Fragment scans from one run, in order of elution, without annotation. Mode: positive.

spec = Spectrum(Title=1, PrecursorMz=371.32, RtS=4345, Mz=np.array([111.044,129.055,133.086,268.978,285.009,286.010,287.007,299.061,355.069,356.070]), y=np.array([6.8,10.0,4.0,11.5,100.0,25.1,15.9,8.4,19.2,6.4]))

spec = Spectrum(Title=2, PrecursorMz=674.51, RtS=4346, Mz=np.array([227.200,228.203,233.174,286.009,291.216,299.061,355.069,357.069,425.735,452.722]), y=np.array([100.0,18.4,34.3,6.2,7.6,7.6,6.8,10.1,7.1,7.8]))

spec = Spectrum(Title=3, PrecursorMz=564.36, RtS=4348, Mz=np.array([172.094,177.112,407.817,413.265,423.832,425.827,426.792,443.837,463.806,481.816]), y=np.array([21.7,44.1,71.3,16.0,12.3,94.7,17.1,18.1,20.5,100.0]))

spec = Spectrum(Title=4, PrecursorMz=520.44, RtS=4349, Mz=np.array([149.045,167.055,223.063,225.043,281.050,299.061,300.062,301.059,344.976,359.028]), y=np.array([21.3,14.5,11.9,14.8,10.7,100.0,34.6,18.1,25.2,11.3]))

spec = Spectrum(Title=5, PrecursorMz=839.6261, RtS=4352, Mz=np.array([117.091,157.122,175.133,227.200,233.174,563.377,621.416,679.459,737.502,795.541]), y=np.array([100.0,32.9,61.6,8.3,22.3,7.8,9.9,8.4,9.5,8.5]))

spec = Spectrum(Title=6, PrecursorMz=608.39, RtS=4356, Mz=np.array([175.133,177.112,233.174,285.009,299.061,355.070,359.027,381.800,426.797,447.292]), y=np.array([100.0,37.1,43.3,62.9,33.4,83.4,33.3,23.0,69.2,28.9]))

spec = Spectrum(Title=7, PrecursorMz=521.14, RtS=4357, Mz=np.array([149.045,167.055,177.112,223.063,225.043,299.061,300.062,301.059,344.976,359.028]), y=np.array([20.0,14.6,12.5,10.7,15.6,100.0,35.9,23.6,22.6,10.4]))

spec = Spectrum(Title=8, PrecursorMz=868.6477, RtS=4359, Mz=np.array([157.122,175.133,233.175,447.291,505.334,563.376,621.417,679.460,737.504,795.544]), y=np.array([55.1,100.0,35.1,13.9,14.3,15.4,13.7,13.0,14.4,15.3]))

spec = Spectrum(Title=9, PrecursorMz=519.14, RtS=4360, Mz=np.array([149.045,167.055,223.064,225.043,281.051,299.061,300.062,301.059,344.976,359.028]), y=np.array([20.2,14.0,8.9,12.7,10.0,100.0,23.8,10.7,24.1,10.3]))

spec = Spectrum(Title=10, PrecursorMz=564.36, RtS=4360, Mz=np.array([175.133,177.112,389.806,407.817,413.265,425.827,443.838,463.806,479.820,481.817]), y=np.array([15.8,45.0,14.4,68.8,17.0,96.6,20.4,18.8,15.3,100.0]))

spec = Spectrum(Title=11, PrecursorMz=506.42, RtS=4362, Mz=np.array([149.023,165.091,177.112,280.813,299.061,308.807,336.802,359.028,418.994,426.797]), y=np.array([100.0,27.7,16.2,17.2,21.2,18.0,22.1,24.8,34.9,31.2]))

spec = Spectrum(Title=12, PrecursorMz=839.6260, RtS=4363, Mz=np.array([117.091,118.095,157.122,175.133,176.136,233.174,505.335,679.462,737.505,795.541]), y=np.array([100.0,7.5,34.9,62.8,7.8,22.6,7.1,8.2,8.7,8.3]))

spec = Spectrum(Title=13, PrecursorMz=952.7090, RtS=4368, Mz=np.array([225.042,233.175,264.064,285.010,291.215,299.061,355.068,359.028,367.269,418.994]), y=np.array([25.3,100.0,21.2,35.9,20.4,47.5,42.2,38.9,16.8,18.9]))

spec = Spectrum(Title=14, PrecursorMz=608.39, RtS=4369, Mz=np.array([175.133,177.112,233.174,285.009,299.062,355.069,381.800,408.787,426.798,447.292]), y=np.array([100.0,58.3,49.1,36.2,37.2,53.6,45.0,36.3,97.9,39.0]))

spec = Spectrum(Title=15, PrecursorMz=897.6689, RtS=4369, Mz=np.array([157.122,159.138,175.133,176.136,233.174,291.216,299.062,621.419,795.542,853.597]), y=np.array([41.3,12.3,100.0,6.9,38.1,10.5,6.2,5.8,12.7,5.7]))

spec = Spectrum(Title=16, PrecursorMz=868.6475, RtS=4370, Mz=np.array([149.023,157.122,159.138,175.133,176.136,233.174,251.185,291.216,309.226,367.268]), y=np.array([6.8,51.9,11.6,100.0,10.8,37.5,6.1,6.7,6.1,8.2]))

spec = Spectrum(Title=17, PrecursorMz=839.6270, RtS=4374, Mz=np.array([117.091,157.122,159.138,175.133,176.136,233.175,447.291,621.417,679.460,737.508]), y=np.array([100.0,32.9,9.0,72.2,8.2,22.7,8.5,9.3,8.4,11.9]))

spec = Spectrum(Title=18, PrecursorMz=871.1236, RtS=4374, Mz=np.array([149.023,157.122,175.133,176.136,233.175,264.065,447.292,563.377,621.419,737.504]), y=np.array([19.5,49.2,100.0,11.9,37.1,11.5,11.2,13.9,13.7,13.3]))

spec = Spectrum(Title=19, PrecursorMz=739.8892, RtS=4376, Mz=np.array([157.122,167.055,175.133,225.043,233.175,239.095,299.061,344.976,359.028,737.502]), y=np.array([25.5,27.6,66.7,21.1,31.5,24.3,100.0,27.5,54.3,50.9]))

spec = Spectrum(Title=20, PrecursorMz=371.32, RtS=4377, Mz=np.array([111.044,129.055,133.086,268.978,285.009,286.010,287.007,299.062,355.070,356.070]), y=np.array([12.9,19.2,6.7,11.9,100.0,24.7,15.7,9.5,19.5,7.1]))

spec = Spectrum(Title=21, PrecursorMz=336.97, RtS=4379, Mz=np.array([208.883,226.894,236.878,252.873,253.881,254.888,255.888,293.911,295.928,296.933]), y=np.array([12.1,14.1,77.7,13.3,42.3,100.0,8.8,19.6,35.9,8.0]))

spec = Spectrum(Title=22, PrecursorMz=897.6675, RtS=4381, Mz=np.array([157.122,159.138,175.133,176.136,233.174,563.376,679.456,737.493,795.543,853.584]), y=np.array([50.4,14.4,100.0,10.8,38.5,6.6,7.2,7.7,9.9,7.7]))

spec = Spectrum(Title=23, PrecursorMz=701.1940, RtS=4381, Mz=np.array([157.122,175.133,227.200,233.174,285.009,299.061,336.802,355.069,359.028,699.476]), y=np.array([36.2,83.7,43.3,42.8,25.3,40.4,25.8,38.3,30.9,100.0]))

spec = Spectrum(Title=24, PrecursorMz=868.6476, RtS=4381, Mz=np.array([157.123,159.137,175.133,176.136,193.144,233.174,479.224,571.630,698.413,737.499]), y=np.array([46.9,6.3,100.0,8.0,5.7,42.7,6.7,6.2,7.1,6.9]))

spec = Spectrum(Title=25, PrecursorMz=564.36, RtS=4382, Mz=np.array([177.112,381.799,407.817,408.784,413.266,423.833,425.827,426.796,443.838,481.816]), y=np.array([33.0,20.0,56.3,25.0,18.5,14.9,90.9,53.4,23.4,100.0]))

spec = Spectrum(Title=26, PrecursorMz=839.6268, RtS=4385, Mz=np.array([117.091,118.095,149.023,157.122,159.138,175.133,176.136,227.200,233.174,367.269]), y=np.array([100.0,7.1,5.6,32.8,5.9,61.2,5.8,10.9,25.3,5.4]))

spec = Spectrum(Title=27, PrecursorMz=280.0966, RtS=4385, Mz=np.array([57.071,72.938,90.948,118.943,136.953,149.023,159.969,160.989,179.000,180.002]), y=np.array([5.1,6.0,9.9,63.7,38.0,29.0,5.1,54.6,100.0,6.9]))

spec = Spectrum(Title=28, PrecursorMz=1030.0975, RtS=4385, Mz=np.array([233.175,264.065,285.009,299.061,304.096,355.069,359.028,362.138,418.994,1027.712]), y=np.array([100.0,93.1,40.2,75.0,39.1,46.7,62.7,47.6,46.6,41.0]))

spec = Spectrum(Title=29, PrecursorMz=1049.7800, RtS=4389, Mz=np.array([291.216,299.062,349.258,355.069,359.028,367.268,407.300,418.995,425.311,1048.222]), y=np.array([100.0,74.7,46.4,67.5,65.7,44.2,36.8,40.1,45.8,55.8]))

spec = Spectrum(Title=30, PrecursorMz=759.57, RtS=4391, Mz=np.array([227.200,233.175,285.009,291.216,299.061,355.070,359.028,367.269,757.518,758.019]), y=np.array([73.6,100.0,21.5,29.8,43.6,35.7,31.5,17.9,75.4,85.0]))

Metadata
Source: Theonella swinhoei
Mass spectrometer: Q Exactive
Preparation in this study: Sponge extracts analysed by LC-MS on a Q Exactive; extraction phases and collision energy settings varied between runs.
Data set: Theonella swinhoei (white chemotype)
Repository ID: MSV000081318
